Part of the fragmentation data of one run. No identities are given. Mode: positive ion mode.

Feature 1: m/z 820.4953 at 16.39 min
# Major (over 25%)
184.0726 277.1793 820.4943
# Minor (up to 25%)
86.0966 249.1842 617.4771 635.4845 802.4837

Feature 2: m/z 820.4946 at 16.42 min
# Major (over 25%)
137.0594 184.0730 277.1796 820.4941
# Minor (up to 25%)
86.0958 231.1742 249.1845 351.2168 617.4774 802.4840

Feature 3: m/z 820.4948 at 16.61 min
# Major (over 25%)
137.0588 184.0730 277.1793 820.4937
# Minor (up to 25%)
147.1157 231.1741 249.1848 351.2164 617.4780 802.4852

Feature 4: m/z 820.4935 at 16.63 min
# Major (over 25%)
137.0593 184.0728 277.1793 820.4950
# Minor (up to 25%)
86.0966 104.1067 617.4759 635.4874 802.4834

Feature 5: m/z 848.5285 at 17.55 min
# Major (over 25%)
184.0730 305.2102 848.5253
# Minor (up to 25%)
95.0851 137.0589 231.2100 645.5085 663.5181 830.5145

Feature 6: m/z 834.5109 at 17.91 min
# Major (over 25%)
184.0730 277.1797 834.5101
# Minor (up to 25%)
104.1061 111.0438 137.0591 231.1752 249.1847 617.4769 649.5037 802.4855 832.5839

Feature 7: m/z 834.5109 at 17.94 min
# Major (over 25%)
184.0735 277.1801 834.5104
# Minor (up to 25%)
95.0851 104.1072 111.0440 137.0597 203.1799 231.1742 249.1856 341.3055 617.4780 649.5025 802.4831

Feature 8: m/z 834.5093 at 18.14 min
# Major (over 25%)
184.0728 277.1793 834.5101
# Minor (up to 25%)
104.1065 111.0436 137.0593 138.0632 203.1789 231.1741 249.1848 341.3043 351.2163 617.4757 649.5026 802.4825 832.5792

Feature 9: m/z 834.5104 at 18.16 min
# Major (over 25%)
184.0732 277.1797 834.5112
# Minor (up to 25%)
111.0439 137.0596 203.1796 231.1747 249.1847 341.3062 351.2180 364.2129 617.4772 649.5021 802.4841 832.5800

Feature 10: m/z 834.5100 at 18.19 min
# Major (over 25%)
184.0733 277.1796 834.5096
# Minor (up to 25%)
111.0439 137.0597 203.1791 249.1847 341.3062 364.2109 617.4771 649.5024 802.4844

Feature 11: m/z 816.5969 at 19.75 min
# Major (over 25%)
184.0731
# Minor (up to 25%)
104.1067 132.1017 814.6319 816.5952

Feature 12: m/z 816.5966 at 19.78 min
# Major (over 25%)
184.0730
# Minor (up to 25%)
104.1068 132.1022 814.6297 816.5953

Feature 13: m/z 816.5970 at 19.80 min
# Major (over 25%)
104.1068 184.0731 816.5967
# Minor (up to 25%)
132.1015 798.5854 814.6299

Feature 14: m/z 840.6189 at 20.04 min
# Major (over 25%)
104.1071 184.0733 655.5646 840.6176
# Minor (up to 25%)
86.0973

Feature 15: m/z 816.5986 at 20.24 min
# Major (over 25%)
104.1067 132.1018 184.0733 816.5955
# Minor (up to 25%)
305.2126 798.5868 814.5781

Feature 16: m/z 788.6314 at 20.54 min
# Major (over 25%)
184.0735
# Minor (up to 25%)
86.0963 125.0000 522.3807 788.6343

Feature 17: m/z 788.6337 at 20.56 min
# Major (over 25%)
184.0733
# Minor (up to 25%)
86.0962 124.9998 522.3776 788.6325

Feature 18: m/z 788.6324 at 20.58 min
# Major (over 25%)
184.0733
# Minor (up to 25%)
86.0963 124.9996 522.3801 788.6342

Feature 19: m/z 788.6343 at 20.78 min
# Major (over 25%)
184.0733
# Minor (up to 25%)
86.0963 125.0003 522.3804 788.6345

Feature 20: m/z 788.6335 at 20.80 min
# Major (over 25%)
184.0734
# Minor (up to 25%)
86.0962 124.9996 522.3793 788.6337

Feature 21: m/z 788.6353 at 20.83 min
# Major (over 25%)
184.0730
# Minor (up to 25%)
86.0962 124.9996 236.1489 522.3780 788.6331

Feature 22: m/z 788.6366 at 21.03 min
# Major (over 25%)
184.0737
# Minor (up to 25%)
86.0966 124.9996 236.1501 502.4111 522.3805 788.6353

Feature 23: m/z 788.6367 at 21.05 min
# Major (over 25%)
184.0734
# Minor (up to 25%)
86.0965 125.0001 236.1493 502.4089 522.3804 788.6366

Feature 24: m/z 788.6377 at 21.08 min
# Major (over 25%)
184.0732 788.6348
# Minor (up to 25%)
86.0965 125.0000 236.1496 502.4105 522.3793

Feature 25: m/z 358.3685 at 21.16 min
# Major (over 25%)
249.2322
# Minor (up to 25%)
135.0910

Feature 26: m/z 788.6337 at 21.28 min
# Major (over 25%)
184.0732 788.6351
# Minor (up to 25%)
104.1070 132.1014 236.1489 522.3793 786.5860

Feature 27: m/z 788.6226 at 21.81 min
# Major (over 25%)
184.0735
# Minor (up to 25%)
104.1072 236.1507 788.6332

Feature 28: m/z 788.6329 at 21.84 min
# Major (over 25%)
184.0729
# Minor (up to 25%)
104.1067 236.1499 788.6318

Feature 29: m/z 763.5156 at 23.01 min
# Major (over 25%)
101.0707 184.0735
# Minor (up to 25%)
236.1500

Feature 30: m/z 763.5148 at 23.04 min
# Major (over 25%)
101.0710 184.0738
# Minor (up to 25%)
104.1072

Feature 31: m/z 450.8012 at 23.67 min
# Major (over 25%)
358.2966
# Minor (up to 25%)
81.0693 88.0385 153.1270 184.0729

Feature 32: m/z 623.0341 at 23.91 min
# Major (over 25%)
184.0732 331.9546 393.9705 540.0073 558.0160
# Minor (up to 25%)
269.9380 289.9436

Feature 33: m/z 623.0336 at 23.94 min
# Major (over 25%)
184.0732 393.9720 455.9873 540.0073
# Minor (up to 25%)
86.0961 289.9428 331.9536

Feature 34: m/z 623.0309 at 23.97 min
# Major (over 25%)
184.0732 393.9709 540.0043 558.0162
# Minor (up to 25%)
269.9363 289.9429 331.9529

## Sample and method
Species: Orbicella faveolata
Mass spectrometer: impact II
Preparation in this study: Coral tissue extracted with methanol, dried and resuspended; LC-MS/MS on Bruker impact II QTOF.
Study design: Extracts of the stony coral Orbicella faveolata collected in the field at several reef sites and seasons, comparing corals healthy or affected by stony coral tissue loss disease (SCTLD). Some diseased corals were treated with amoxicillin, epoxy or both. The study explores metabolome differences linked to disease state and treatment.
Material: coral tissue extract
Time: Fall
Setting: Sand
Health: SCTLD present
Dataset: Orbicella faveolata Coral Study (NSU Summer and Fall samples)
